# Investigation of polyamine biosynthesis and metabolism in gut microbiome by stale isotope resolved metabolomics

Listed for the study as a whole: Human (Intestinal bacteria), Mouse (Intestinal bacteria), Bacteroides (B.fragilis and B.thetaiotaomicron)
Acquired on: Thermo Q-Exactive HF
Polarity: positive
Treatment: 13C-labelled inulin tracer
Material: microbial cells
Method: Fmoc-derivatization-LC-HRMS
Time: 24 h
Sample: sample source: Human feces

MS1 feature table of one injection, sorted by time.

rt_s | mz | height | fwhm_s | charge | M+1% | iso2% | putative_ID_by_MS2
498 | 101.0600 | 5.1e6 | 3 | - | - | - |
501 | 149.0232 | 1.4e7 | 56 | 1 | 9 | - |
503 | 114.0551 | 8.5e6 | 3 | - | - | - | C5H8NO2+
504 | 338.1382 | 5.2e7 | 7 | - | - | - | C20H20NO4+
504 | 116.0708 | 3.9e7 | 7 | - | - | - |
504 | 160.0603 | 3.1e7 | 7 | 1 | 7 | 1 |
505 | 360.1201 | 1.3e7 | 7 | 1 | 23 | - |
505 | 339.1417 | 1.1e7 | 7 | - | - | - |
505 | 101.0601 | 5.7e6 | 5 | - | - | - |
505 | 383.1959 | 5.0e6 | 9 | 1 | 26 | - |
508 | 99.0808 | 7.2e6 | 33 | - | - | - |
508 | 101.0600 | 4.7e6 | 1 | - | - | - |
509 | 131.1622 | 1.9e7 | 50 | - | - | - |
511 | 197.0595 | 1.5e7 | 4 | 1 | 15 | - |
511 | 408.0836 | 5.2e6 | 15 | - | - | - |
512 | 107.0494 | 1.0e7 | 3 | - | - | - |
513 | 116.0343 | 2.6e7 | 2 | - | - | - |
513 | 87.0445 | 1.2e7 | 2 | - | - | - |
514 | 131.1623 | 1.7e7 | 7 | - | - | - |
514 | 115.0347 | 4.9e6 | 3 | - | - | - |
514 | 179.0766 | 3.9e6 | 2 | - | - | - |
515 | 87.0445 | 2.5e7 | 3 | - | - | - |
515 | 179.0919 | 3.5e6 | 8 | - | - | - |
516 | 87.0445 | 2.9e7 | 2 | - | - | - |
516 | 178.0775 | 2.3e7 | 8 | - | - | - |
516 | 179.0771 | 5.1e6 | 4 | - | - | - |
516 | 401.1702 | 3.5e6 | 12 | - | - | - |
516 | 115.0391 | 6.6e8 | 8 | 1 | 5 | 1 | C5H7O3+
516 | 148.0602 | 9.4e7 | 8 | - | - | - | C5H10NO4+
516 | 116.0343 | 4.8e7 | 7 | 1 | 5 | - |
516 | 415.1857 | 2.4e7 | 11 | - | - | - |
516 | 193.0534 | 1.5e7 | 9 | - | - | - |
516 | 160.0239 | 3.5e6 | 7 | - | - | - |
516 | 370.1280 | 9.8e8 | 8 | 1 | 22 | 3 |
516 | 387.1544 | 1.2e8 | 9 | 1 | 22 | 3 | C20H23N2O6+
516 | 739.2484 | 1.6e7 | 6 | 1 | 44 | 16 |
517 | 294.1121 | 3.5e6 | 7 | - | - | - |
517 | 192.0500 | 2.2e8 | 8 | - | - | - | C6H10NO6+
517 | 326.1381 | 4.5e7 | 8 | 1 | 22 | 3 | C19H20NO4+
517 | 416.1892 | 5.7e6 | 11 | - | - | - |
517 | 179.0853 | 7.3e8 | 8 | 1 | 15 | 1 |
517 | 149.0637 | 5.3e6 | 8 | 1 | 16 | - |
519 | 87.0445 | 2.4e7 | 4 | - | - | - |
520 | 392.1097 | 5.3e7 | 10 | 1 | 23 | - |
522 | 195.0802 | 7.4e6 | 6 | 1 | 15 | - | C14H11O+
525 | 101.0600 | 5.0e6 | 5 | - | - | - |
529 | 372.1256 | 1.0e7 | 5 | 1 | 21 | 3 |
529 | 150.0582 | 6.0e6 | 5 | 1 | 6 | 5 |
531 | 107.0494 | 1.1e7 | 113 | - | - | - |
531 | 99.0808 | 6.7e6 | 16 | - | - | - |
534 | 432.2374 | 1.4e7 | 6 | 1 | 26 | - |
534 | 460.2687 | 5.4e6 | 6 | 1 | 26 | 5 |
534 | 415.2109 | 4.8e7 | 6 | 1 | 27 | 5 |
534 | 116.0707 | 4.1e6 | 4 | - | - | - | C5H10NO2+
535 | 194.1174 | 9.0e6 | 7 | 1 | 11 | - |
535 | 119.0857 | 5.4e6 | 6 | 1 | 11 | - |
535 | 101.0600 | 4.9e6 | 11 | - | - | - |
536 | 437.1928 | 5.6e6 | 6 | 1 | 27 | 5 |
537 | 162.0759 | 5.4e6 | 7 | 1 | 8 | - |
537 | 179.0853 | 1.6e8 | 8 | 1 | 16 | - |
537 | 118.0863 | 1.4e7 | 7 | 1 | 5 | - |
537 | 340.1538 | 1.1e7 | 7 | 1 | 21 | 4 |
537 | 116.0707 | 5.4e6 | 4 | 1 | 7 | - | C5H10NO2+
538 | 148.0602 | 1.8e7 | 7 | 1 | 6 | - |
538 | 326.1382 | 7.3e7 | 7 | 1 | 21 | 2 |
538 | 362.1356 | 5.3e6 | 6 | 1 | 20 | 3 |
538 | 178.0774 | 3.5e6 | 8 | - | - | - |
539 | 104.0709 | 3.5e7 | 7 | 1 | 4 | - |
539 | 348.1200 | 1.5e7 | 7 | 1 | 20 | 3 |
539 | 371.1959 | 5.3e6 | 8 | - | - | - |
542 | 101.0600 | 5.1e6 | 4 | - | - | - |
543 | 181.0645 | 7.4e6 | 7 | 1 | 15 | 1 |
545 | 427.1647 | 7.1e6 | 6 | - | - | - | C26H22N2O4 [M+H]+
545 | 101.0600 | 4.9e6 | 4 | - | - | - |
547 | 355.1283 | 8.8e7 | 7 | 1 | 21 | 3 |
547 | 360.0835 | 6.2e6 | 4 | 1 | 18 | 4 |
548 | 99.0808 | 6.4e6 | 113 | - | - | - |
552 | 101.0600 | 4.7e6 | 7 | - | - | - |
556 | 101.0600 | 4.8e6 | 3 | - | - | - |
560 | 225.0906 | 5.3e6 | 5 | - | - | - | C15H13O2+
560 | 101.0600 | 4.8e6 | 3 | - | - | - |
564 | 166.0861 | 1.9e7 | 7 | 1 | 11 | - | C9H12NO2+
564 | 120.0808 | 1.4e7 | 5 | 1 | 8 | - | C8H10N+
564 | 388.1536 | 5.8e6 | 7 | 1 | 31 | 5 | C24H22NO4+
564 | 410.1355 | 4.9e6 | 6 | 1 | 26 | 4 | C24H21NNaO4+
565 | 101.0600 | 4.8e6 | 9 | - | - | - |
566 | 120.0809 | 9.4e6 | 2 | - | - | - |
567 | 179.0853 | 1.0e8 | 7 | 1 | 14 | 1 |
567 | 132.1017 | 4.3e7 | 6 | 1 | 0 | 1 |
567 | 354.1694 | 2.9e7 | 7 | 1 | 23 | 3 | C21H24NO4+
567 | 376.1513 | 2.3e7 | 6 | 1 | 24 | 3 |
567 | 176.0916 | 1.3e7 | 7 | - | - | - | C7H14NO4+
567 | 130.0864 | 8.7e6 | 7 | 1 | 6 | - |
567 | 86.0969 | 7.8e6 | 6 | 1 | 6 | - |
567 | 371.1959 | 6.2e6 | 7 | 1 | 27 | 4 |
570 | 130.1590 | 2.7e8 | 77 | - | - | - | C8H20N+
574 | 130.1590 | 2.8e8 | 3 | - | - | - | C8H20N+
575 | 101.0600 | 4.3e6 | 2 | - | - | - |
577 | 101.0600 | 4.2e6 | 3 | - | - | - |
581 | 130.1590 | 2.8e8 | 5 | - | - | - | C8H20N+
586 | 101.0600 | 4.6e6 | 11 | - | - | - |
587 | 130.1590 | 2.8e8 | 6 | - | - | - |
591 | 130.1590 | 2.8e8 | 3 | - | - | - | C8H20N+
595 | 130.1590 | 2.9e8 | 3 | - | - | - | C8H20N+
595 | 179.0853 | 1.2e7 | 7 | 1 | 14 | 1 |
597 | 101.0600 | 4.3e6 | 3 | - | - | - |
599 | 101.0600 | 4.4e6 | 2 | - | - | - |
600 | 130.1590 | 3.0e8 | 4 | - | - | - | C8H20N+
602 | 130.1590 | 3.0e8 | 4 | - | - | - | C8H20N+
603 | 101.0600 | 4.2e6 | 3 | - | - | - |
605 | 101.0600 | 4.3e6 | 2 | - | - | - |
605 | 130.1590 | 2.9e8 | 4 | - | - | - | C8H20N+
610 | 101.0600 | 4.0e6 | 7 | - | - | - |
610 | 130.1590 | 3.1e8 | 4 | - | - | - | C8H20N+
615 | 130.1590 | 3.1e8 | 4 | - | - | - | C8H20N+
621 | 101.0600 | 4.0e6 | 7 | - | - | - |
623 | 130.1590 | 3.2e8 | 7 | 1 | 8 | - | C8H20N+
625 | 130.1590 | 3.1e8 | 1 | - | - | - |
626 | 101.0600 | 3.8e6 | 11 | - | - | - |
629 | 130.1590 | 3.2e8 | 2 | - | - | - | C8H20N+
632 | 130.1590 | 3.4e8 | 3 | - | - | - | C8H20N+
633 | 191.0853 | 6.2e6 | 6 | - | - | - |
635 | 130.1590 | 3.5e8 | 4 | - | - | - |
635 | 107.0494 | 7.2e6 | 38 | - | - | - |
638 | 101.0600 | 3.2e6 | 3 | - | - | - |
640 | 591.2482 | 4.4e6 | 5 | 1 | 38 | 11 |
641 | 131.1622 | 3.1e7 | 19 | - | - | - |
643 | 101.0600 | 3.3e6 | 4 | - | - | - |
645 | 101.0600 | 3.2e6 | 4 | - | - | - |
647 | 130.1590 | 3.5e8 | 3 | - | - | - | C8H20N+
650 | 131.1622 | 3.1e7 | 13 | - | - | - |
652 | 130.1590 | 3.5e8 | 2 | - | - | - | C8H20N+
655 | 99.0808 | 3.7e6 | 2 | - | - | - |
656 | 131.1623 | 3.0e7 | 1 | - | - | - |
656 | 99.0808 | 3.7e6 | 4 | - | - | - |
657 | 130.1590 | 3.5e8 | 6 | - | - | - | C8H20N+
660 | 99.0808 | 3.7e6 | 1 | 1 | 8 | - |
661 | 130.1590 | 3.5e8 | 1 | - | - | - | C8H20N+
662 | 130.1590 | 3.6e8 | 3 | - | - | - | C8H20N+
662 | 99.0808 | 3.4e6 | 5 | - | - | - |
666 | 130.1590 | 3.5e8 | 1 | - | - | - | C8H20N+
667 | 99.0808 | 3.2e6 | 2 | - | - | - |
669 | 359.2938 | 3.8e6 | 6 | 1 | 27 | - | C24H39O2+
669 | 130.1590 | 3.7e8 | 4 | - | - | - | C8H20N+
670 | 99.0808 | 3.3e6 | 6 | - | - | - |
673 | 279.1588 | 5.6e7 | 8 | 1 | 17 | 2 |
673 | 205.0858 | 2.6e7 | 7 | 1 | 14 | 1 |
673 | 150.0265 | 1.4e7 | 8 | 1 | 4 | - |
674 | 149.0232 | 1.6e8 | 8 | - | - | - |
674 | 301.1406 | 6.2e6 | 10 | 1 | 18 | - |
681 | 130.1591 | 3.9e8 | 3 | - | - | - | C8H20N+
682 | 130.1548 | 3.5e6 | 10 | - | - | - |
684 | 107.0494 | 4.6e6 | 7 | - | - | - |
684 | 130.1590 | 3.8e8 | 2 | - | - | - | C8H20N+
685 | 533.2431 | 8.1e6 | 6 | 1 | 39 | 8 | C34H33N2O4+
685 | 179.0853 | 3.7e6 | 9 | 1 | 14 | - |
688 | 130.1590 | 4.1e8 | 3 | - | - | - | C8H20N+
692 | 107.0494 | 3.6e6 | 3 | - | - | - |
694 | 130.1590 | 4.1e8 | 4 | - | - | - | C8H20N+
696 | 130.1590 | 3.9e8 | 3 | - | - | - | C8H20N+
697 | 107.0494 | 3.5e6 | 5 | - | - | - |
699 | 130.1590 | 3.8e8 | 1 | 1 | 8 | - | C8H20N+
701 | 130.1590 | 4.1e8 | 7 | - | - | - | C8H20N+
702 | 547.2587 | 1.9e7 | 6 | 1 | 38 | 8 |
702 | 179.0853 | 3.4e6 | 8 | 1 | 18 | - |
702 | 131.1624 | 3.4e7 | 1 | - | - | - |
707 | 130.1590 | 4.2e8 | 2 | - | - | - | C8H20N+
713 | 130.1591 | 4.1e8 | 6 | - | - | - | C8H20N+
719 | 130.1590 | 4.1e8 | 2 | - | - | - | C8H20N+
721 | 131.1624 | 3.5e7 | 1 | - | - | - |
723 | 130.1591 | 4.3e8 | 6 | - | - | - | C8H20N+
727 | 130.1591 | 4.2e8 | 2 | - | - | - | C8H20N+
729 | 485.2893 | 5.6e6 | 6 | 1 | 34 | 6 |
729 | 502.3158 | 4.4e6 | 6 | 1 | 29 | 6 |
729 | 130.1633 | 8.9e6 | 1 | 1 | 6 | - |
729 | 130.1623 | 5.9e6 | 2 | 1 | 9 | - |
729 | 130.1648 | 4.2e6 | 1 | 1 | 13 | - |
731 | 130.1590 | 4.2e8 | 3 | - | - | - |
734 | 130.1590 | 4.4e8 | 3 | 1 | 8 | - | C8H20N+
738 | 609.2222 | 7.9e6 | 7 | - | - | - | C28H30FN8O7+
738 | 319.2837 | 3.2e6 | 7 | - | - | - | Triethylene Glycol Monododecyl Ether, C18H38O4 [M+H]+
738 | 130.1590 | 4.3e8 | 3 | - | - | - | C8H20N+
739 | 275.2577 | 4.2e6 | 8 | 1 | 19 | - | C16H35O3+
740 | 131.1623 | 3.8e7 | 2 | - | - | - |
742 | 130.1590 | 4.5e8 | 6 | - | - | - | C8H20N+
746 | 130.1590 | 4.6e8 | 3 | - | - | - | C8H20N+
751 | 130.1590 | 4.6e8 | 6 | - | - | - |
754 | 131.1624 | 3.6e7 | 1 | - | - | - |
754 | 130.1553 | 8.3e6 | 1 | 1 | 10 | - |
754 | 130.1542 | 3.9e6 | 19 | - | - | - |
758 | 130.1590 | 4.6e8 | 1 | - | - | - | C8H20N+
760 | 130.1590 | 4.5e8 | 2 | 1 | 9 | - |
763 | 131.1623 | 4.1e7 | 1 | - | - | - |
763 | 88.1125 | 3.2e6 | 5 | - | - | - |
768 | 130.1590 | 4.3e8 | 2 | - | - | - | C8H20N+
771 | 130.1635 | 8.9e6 | 1 | 1 | 3 | - |
771 | 130.1623 | 7.1e6 | 2 | 1 | 4 | - |
771 | 130.1647 | 4.1e6 | 1 | 1 | 4 | - |
773 | 102.1280 | 3.4e6 | 7 | - | - | - |
773 | 88.1126 | 3.2e6 | 3 | - | - | - |
